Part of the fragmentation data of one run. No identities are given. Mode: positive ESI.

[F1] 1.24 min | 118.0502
Mz: [55.0550, 72.0815, 76.0399]
RelativeIntensity: [119, 1000, 49]

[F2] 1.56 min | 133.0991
Mz: [69.0705, 70.0739, 86.0969, 87.1002]
RelativeIntensity: [33, 114, 220, 1000]

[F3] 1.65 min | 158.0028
Mz: [55.9351, 69.0707, 78.9975, 84.0452, 97.0080, 106.9922, 112.0113, 112.0760, 112.1122, 125.0026, 140.0058]
RelativeIntensity: [26, 23, 115, 27, 394, 236, 20, 38, 159, 1000, 32]

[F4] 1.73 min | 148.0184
Mz: [56.0502, 58.0659, 74.0243, 74.0605, 84.0450, 85.0482, 102.0551, 120.0446, 120.0558, 130.0290, 131.0533, 138.0340, 140.0047, 148.0181]
RelativeIntensity: [755, 736, 736, 618, 716, 1000, 971, 677, 801, 548, 755, 542, 368, 397]

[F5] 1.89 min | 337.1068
Mz: [97.0080, 105.0128, 121.0076, 123.0233, 132.0032, 139.0181, 147.0230, 163.0179, 165.0336, 165.0697, 191.0491, 207.0426, 233.0597, 311.0356]
RelativeIntensity: [48, 31, 30, 495, 26, 33, 128, 31, 663, 46, 273, 39, 1000, 34]

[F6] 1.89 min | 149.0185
Mz: [56.0500, 62.9825, 79.0544, 93.0704, 104.9922, 121.1005, 131.0490, 149.0185]
RelativeIntensity: [26, 1000, 33, 73, 94, 46, 60, 472]

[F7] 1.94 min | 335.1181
Mz: [101.0087, 103.0244, 119.0191, 137.0293, 145.0345, 147.0503, 163.0451, 179.0400, 187.0449, 205.0555, 207.0714, 231.0719, 249.0815, 335.1172]
RelativeIntensity: [138, 56, 726, 228, 290, 49, 100, 53, 600, 1000, 58, 71, 699, 198]

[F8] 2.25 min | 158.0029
Mz: [53.0394, 55.9352, 70.9424, 78.9976, 84.0449, 97.0080, 106.9922, 111.9688, 112.0758, 112.1123, 125.0025, 128.9508, 129.9788, 146.9610]
RelativeIntensity: [25, 49, 27, 92, 37, 386, 233, 29, 47, 82, 1000, 24, 34, 37]

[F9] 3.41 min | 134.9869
Mz: [55.9352, 72.9379, 78.9976, 79.0549, 90.9482, 93.0703, 97.0080, 106.9921, 107.0498, 107.0860, 107.9510, 125.0026, 125.9612]
RelativeIntensity: [161, 78, 118, 51, 69, 40, 1000, 59, 50, 22, 27, 285, 65]

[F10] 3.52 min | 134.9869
Mz: [55.9351, 60.9872, 72.9378, 78.9976, 79.0548, 90.9481, 93.0704, 97.0079, 106.9920, 107.0493, 107.0857, 107.9506, 125.0025, 125.9610]
RelativeIntensity: [145, 23, 59, 124, 46, 54, 41, 1000, 47, 52, 24, 25, 251, 42]

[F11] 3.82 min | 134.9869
Mz: [55.9352, 72.9377, 78.9976, 79.0549, 90.9481, 93.0706, 97.0080, 106.9922, 107.0494, 107.0859, 107.9509, 108.9586, 125.0026, 125.9609]
RelativeIntensity: [169, 91, 118, 49, 54, 38, 1000, 62, 59, 28, 27, 26, 275, 45]

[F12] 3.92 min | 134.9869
Mz: [55.9352, 60.9871, 72.9377, 78.9976, 79.0547, 90.9482, 93.0703, 97.0080, 106.9923, 107.0496, 107.0858, 108.9586, 125.0025, 125.9612]
RelativeIntensity: [161, 27, 96, 138, 45, 55, 40, 1000, 54, 73, 30, 24, 268, 67]

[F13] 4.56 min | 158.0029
Mz: [55.9352, 78.9976, 97.0080, 106.9922, 125.0026, 128.9508, 146.9609]
RelativeIntensity: [47, 97, 391, 246, 1000, 23, 26]

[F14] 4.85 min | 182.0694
Mz: [55.0299, 69.0454, 96.0563, 97.0596, 124.0506, 125.0544, 142.0609, 143.0650]
RelativeIntensity: [29, 28, 36, 60, 548, 1000, 117, 246]

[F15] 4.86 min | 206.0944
Mz: [118.0653, 119.0686, 133.0842, 143.0687, 144.0774, 145.0841, 146.0598, 147.0633, 160.0951, 171.0635, 188.0702, 189.0738]
RelativeIntensity: [63, 143, 50, 22, 22, 129, 172, 568, 75, 48, 37, 1000]

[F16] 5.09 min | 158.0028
Mz: [55.9352, 78.9976, 95.0860, 97.0080, 106.9922, 112.1122, 120.0237, 125.0026, 130.0078, 130.0653, 146.9612, 148.0183]
RelativeIntensity: [37, 99, 24, 398, 240, 37, 24, 1000, 24, 26, 22, 67]

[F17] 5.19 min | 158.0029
Mz: [55.9352, 78.9976, 97.0080, 106.9922, 112.0763, 112.1122, 120.0235, 125.0026, 130.0076, 130.0653, 148.0183]
RelativeIntensity: [23, 106, 434, 258, 26, 30, 31, 1000, 28, 21, 67]

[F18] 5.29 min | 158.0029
Mz: [78.9976, 97.0080, 106.9922, 112.0760, 112.1123, 120.0237, 125.0026, 130.0080, 130.0653, 148.0184]
RelativeIntensity: [121, 431, 224, 24, 36, 27, 1000, 35, 28, 87]

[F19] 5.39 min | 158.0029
Mz: [55.9352, 78.9976, 97.0080, 106.9922, 112.0757, 112.1123, 120.0239, 125.0026, 130.0081, 148.0184]
RelativeIntensity: [23, 105, 407, 246, 20, 31, 25, 1000, 28, 89]

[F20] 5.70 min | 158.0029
Mz: [78.9976, 97.0080, 106.9922, 112.0759, 112.1122, 120.0237, 125.0026, 130.0081, 130.0652, 148.0183]
RelativeIntensity: [120, 413, 255, 20, 39, 34, 1000, 38, 22, 113]

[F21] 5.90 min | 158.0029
Mz: [78.9976, 97.0080, 106.9922, 112.1123, 120.0238, 125.0026, 130.0079, 130.0652, 148.0184, 158.0028]
RelativeIntensity: [125, 430, 231, 40, 41, 1000, 37, 20, 109, 23]

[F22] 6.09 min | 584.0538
Mz: [71.0133, 73.0290, 74.0064, 85.0289, 113.0236, 120.0116, 131.0339, 221.0421, 256.0102, 290.9791, 318.9740, 408.0212, 584.0532]
RelativeIntensity: [32, 45, 29, 83, 33, 30, 27, 52, 104, 1000, 893, 319, 779]

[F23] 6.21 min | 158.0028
Mz: [78.9976, 97.0080, 106.9922, 112.1123, 120.0237, 125.0026, 130.0078, 148.0184]
RelativeIntensity: [103, 411, 236, 33, 41, 1000, 43, 119]

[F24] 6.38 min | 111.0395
Mz: [55.0549, 56.9655, 68.0502, 78.9995, 82.0530, 83.0609, 87.0045, 88.0047, 93.0704, 96.0098, 97.0099, 99.0139, 100.0119, 106.0149]
RelativeIntensity: [41, 28, 80, 47, 34, 106, 242, 1000, 30, 36, 868, 81, 55, 64]

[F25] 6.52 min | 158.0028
Mz: [55.9352, 78.9976, 97.0080, 106.9922, 112.1123, 120.0236, 125.0026, 130.0078, 148.0182]
RelativeIntensity: [22, 106, 413, 251, 38, 44, 1000, 47, 129]

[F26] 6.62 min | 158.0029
Mz: [78.9976, 97.0080, 106.9922, 112.0758, 112.1124, 120.0236, 125.0026, 130.0079, 148.0184, 158.0030]
RelativeIntensity: [107, 458, 246, 23, 35, 44, 1000, 45, 127, 23]

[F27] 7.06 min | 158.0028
Mz: [55.9352, 78.9975, 97.0080, 106.9922, 112.1122, 120.0236, 125.0025, 130.0078, 148.0183, 158.0031]
RelativeIntensity: [23, 125, 419, 221, 41, 43, 1000, 49, 137, 21]

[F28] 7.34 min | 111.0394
Mz: [55.0550, 68.0069, 68.0501, 77.9993, 78.9995, 82.0532, 83.0608, 87.0045, 88.0047, 96.0095, 97.0099, 99.0141, 100.0113, 106.0152]
RelativeIntensity: [29, 29, 50, 38, 37, 23, 23, 439, 1000, 43, 740, 115, 29, 70]

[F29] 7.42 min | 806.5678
Mz: [60.0816, 70.0657, 71.0735, 86.0969, 98.9844, 104.1072, 124.9998, 146.9820, 184.0731, 806.5663]
RelativeIntensity: [81, 27, 51, 444, 38, 29, 251, 29, 1000, 677]

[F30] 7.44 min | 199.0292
Mz: [55.9351, 74.0970, 78.9976, 97.0080, 100.0760, 106.9922, 125.0025, 128.9507, 130.0079, 146.9612, 148.0183, 158.0026, 158.9613, 176.0132]
RelativeIntensity: [58, 177, 97, 194, 49, 372, 1000, 88, 47, 77, 106, 438, 38, 375]

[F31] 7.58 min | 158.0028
Mz: [55.9351, 78.9976, 97.0080, 106.9922, 112.1123, 120.0236, 125.0026, 130.0078, 148.0183, 158.0032]
RelativeIntensity: [28, 103, 382, 240, 40, 45, 1000, 52, 146, 22]

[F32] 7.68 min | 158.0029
Mz: [55.9351, 57.0707, 78.9976, 97.0080, 102.0916, 106.9922, 112.0759, 112.1123, 120.0236, 125.0025, 130.0078, 148.0183]
RelativeIntensity: [22, 139, 123, 373, 357, 280, 21, 39, 36, 1000, 40, 116]

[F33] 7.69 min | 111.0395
Mz: [55.0548, 68.0501, 72.9378, 77.9990, 78.9992, 83.0610, 87.0046, 88.0047, 90.9483, 96.0097, 97.0099, 99.0139, 100.0115, 106.0153]
RelativeIntensity: [23, 36, 28, 39, 28, 51, 691, 1000, 26, 108, 866, 187, 34, 45]

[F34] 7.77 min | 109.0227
Mz: [67.0549, 70.9425, 74.9982, 77.0016, 77.9993, 81.0704, 84.0035, 86.0069, 87.0045, 95.0121, 96.0098, 98.0138, 109.0226]
RelativeIntensity: [62, 23, 30, 63, 44, 29, 26, 1000, 454, 136, 75, 130, 38]

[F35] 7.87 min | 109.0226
Mz: [67.0550, 74.9983, 77.0015, 77.9992, 81.0703, 86.0069, 87.0045, 95.0120, 96.0097, 98.0138, 109.0228]
RelativeIntensity: [85, 41, 91, 29, 22, 1000, 294, 138, 35, 81, 47]

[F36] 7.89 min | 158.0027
Mz: [55.9352, 78.9975, 97.0080, 106.9922, 112.0758, 112.1122, 120.0236, 125.0026, 130.0079, 146.9613, 148.0183, 158.0031]
RelativeIntensity: [31, 103, 392, 249, 22, 39, 41, 1000, 53, 20, 144, 23]

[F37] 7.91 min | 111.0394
Mz: [68.0500, 72.9378, 77.9993, 78.9996, 83.0609, 87.0045, 88.0047, 96.0097, 97.0099, 98.0076, 99.0140, 100.0119, 106.0150]
RelativeIntensity: [37, 29, 62, 42, 37, 548, 1000, 93, 852, 24, 129, 39, 97]

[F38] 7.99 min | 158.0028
Mz: [55.9351, 78.9975, 97.0080, 106.9922, 112.1122, 120.0238, 125.0025, 130.0078, 130.0652, 148.0182, 158.0025]
RelativeIntensity: [27, 108, 416, 247, 49, 49, 1000, 47, 27, 155, 25]

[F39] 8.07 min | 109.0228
Mz: [65.9930, 67.0549, 71.9409, 74.9982, 77.0016, 77.9995, 84.0035, 86.0069, 87.0045, 89.0088, 95.0121, 96.0095, 98.0139, 109.0227]
RelativeIntensity: [26, 47, 44, 99, 75, 30, 37, 1000, 263, 22, 114, 33, 182, 43]

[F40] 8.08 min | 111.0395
Mz: [77.9992, 78.9996, 87.0046, 88.0047, 96.0097, 97.0099, 99.0143, 100.0111, 106.0152]
RelativeIntensity: [24, 34, 286, 1000, 49, 760, 71, 56, 63]

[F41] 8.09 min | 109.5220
Mz: [72.9378, 77.9993, 86.0069, 87.0046, 96.0098]
RelativeIntensity: [25, 94, 62, 1000, 146]

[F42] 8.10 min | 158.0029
Mz: [55.9352, 78.9976, 97.0080, 106.9922, 112.0757, 112.1123, 120.0236, 125.0026, 130.0078, 146.9612, 148.0183]
RelativeIntensity: [28, 108, 392, 240, 25, 36, 50, 1000, 51, 21, 153]

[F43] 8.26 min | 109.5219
Mz: [72.9376, 77.9993, 86.0070, 87.0045, 96.0097]
RelativeIntensity: [21, 87, 61, 1000, 141]

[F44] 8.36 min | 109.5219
Mz: [72.9376, 77.9993, 86.0069, 87.0045, 96.0097]
RelativeIntensity: [20, 90, 78, 1000, 145]

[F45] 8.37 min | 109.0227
Mz: [67.0551, 70.9425, 74.9983, 77.0015, 86.0069, 87.0045, 95.0120, 96.0096, 98.0137, 109.0226]
RelativeIntensity: [34, 23, 39, 93, 1000, 236, 150, 39, 89, 42]

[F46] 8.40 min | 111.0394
Mz: [68.0502, 72.9379, 77.9993, 78.9994, 87.0045, 88.0047, 89.0024, 90.0086, 96.0097, 97.0099, 98.0077, 99.0136, 100.0116, 106.0151]
RelativeIntensity: [25, 37, 28, 38, 635, 1000, 33, 23, 125, 670, 38, 165, 37, 50]

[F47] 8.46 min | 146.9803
Mz: [64.9280, 72.0815, 96.9469, 105.9543, 123.9645, 130.0501, 146.9802]
RelativeIntensity: [289, 73, 39, 54, 1000, 24, 189]

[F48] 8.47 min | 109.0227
Mz: [67.0549, 74.9982, 77.0015, 77.9994, 86.0069, 87.0045, 95.0120, 96.0098, 98.0138, 109.0226]
RelativeIntensity: [25, 53, 68, 26, 1000, 349, 126, 48, 92, 47]

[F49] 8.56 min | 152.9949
Mz: [70.9425, 83.0497, 88.0047, 89.0024, 97.0099, 98.0077, 100.0147, 101.0115, 111.0205, 111.9686, 112.0182, 117.9597, 129.9789, 135.9702]
RelativeIntensity: [360, 162, 246, 1000, 168, 904, 240, 136, 158, 438, 843, 222, 323, 142]

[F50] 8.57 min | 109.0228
Mz: [67.0550, 74.9980, 77.0016, 77.9994, 86.0069, 87.0046, 95.0122, 96.0098, 98.0138, 109.0227]
RelativeIntensity: [39, 35, 85, 29, 1000, 352, 136, 55, 91, 37]

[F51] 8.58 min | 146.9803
Mz: [58.0659, 64.9279, 72.0816, 105.9539, 123.9644, 146.9801]
RelativeIntensity: [21, 309, 68, 42, 1000, 175]

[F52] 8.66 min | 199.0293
Mz: [55.9351, 74.0970, 78.9976, 97.0080, 106.9922, 125.0026, 128.9507, 130.0078, 135.9451, 146.9611, 148.0184, 158.0026, 158.9613, 176.0132]
RelativeIntensity: [63, 198, 82, 225, 415, 1000, 103, 62, 49, 105, 131, 449, 62, 421]

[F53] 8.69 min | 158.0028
Mz: [55.9352, 78.9976, 97.0080, 106.9922, 112.1122, 120.0236, 125.0026, 130.0078, 148.0183, 158.0029]
RelativeIntensity: [32, 102, 427, 251, 42, 56, 1000, 54, 161, 22]

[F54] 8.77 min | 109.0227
Mz: [67.0549, 74.9984, 77.0016, 86.0069, 87.0046, 95.0121, 96.0098, 98.0138, 109.0226]
RelativeIntensity: [22, 35, 87, 1000, 241, 149, 24, 98, 41]

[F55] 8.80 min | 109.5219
Mz: [77.9993, 86.0069, 87.0046, 96.0097]
RelativeIntensity: [85, 67, 1000, 152]

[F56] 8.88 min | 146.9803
Mz: [64.9280, 72.0814, 105.9539, 123.9644, 146.9802]
RelativeIntensity: [315, 61, 49, 1000, 161]

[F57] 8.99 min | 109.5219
Mz: [72.9376, 77.9993, 86.0069, 87.0045, 96.0097]
RelativeIntensity: [24, 85, 57, 1000, 120]

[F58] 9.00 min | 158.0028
Mz: [55.9352, 78.9976, 97.0080, 106.9922, 112.0764, 112.1121, 120.0236, 125.0026, 128.9507, 130.0079, 146.9610, 148.0182, 158.0029]
RelativeIntensity: [42, 109, 431, 252, 22, 40, 49, 1000, 24, 63, 29, 149, 22]

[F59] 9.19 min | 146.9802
Mz: [58.0659, 64.9280, 72.0814, 105.9542, 123.9644, 146.9802]
RelativeIntensity: [25, 251, 77, 43, 1000, 180]

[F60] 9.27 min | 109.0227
Mz: [67.0549, 70.9424, 71.9408, 74.9983, 77.0016, 77.9992, 86.0069, 87.0045, 95.0121, 96.0096, 98.0137, 109.0226]
RelativeIntensity: [32, 21, 20, 39, 85, 36, 1000, 389, 112, 55, 81, 52]

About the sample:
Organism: Homo sapiens
Acquired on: Q Exactive Plus
Study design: Demo dataset from two patients with COVID-19, prepared for a feature-based molecular networking workshop.
Clinical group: COVID-19
Data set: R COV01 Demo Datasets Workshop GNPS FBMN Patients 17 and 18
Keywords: COVID
Repository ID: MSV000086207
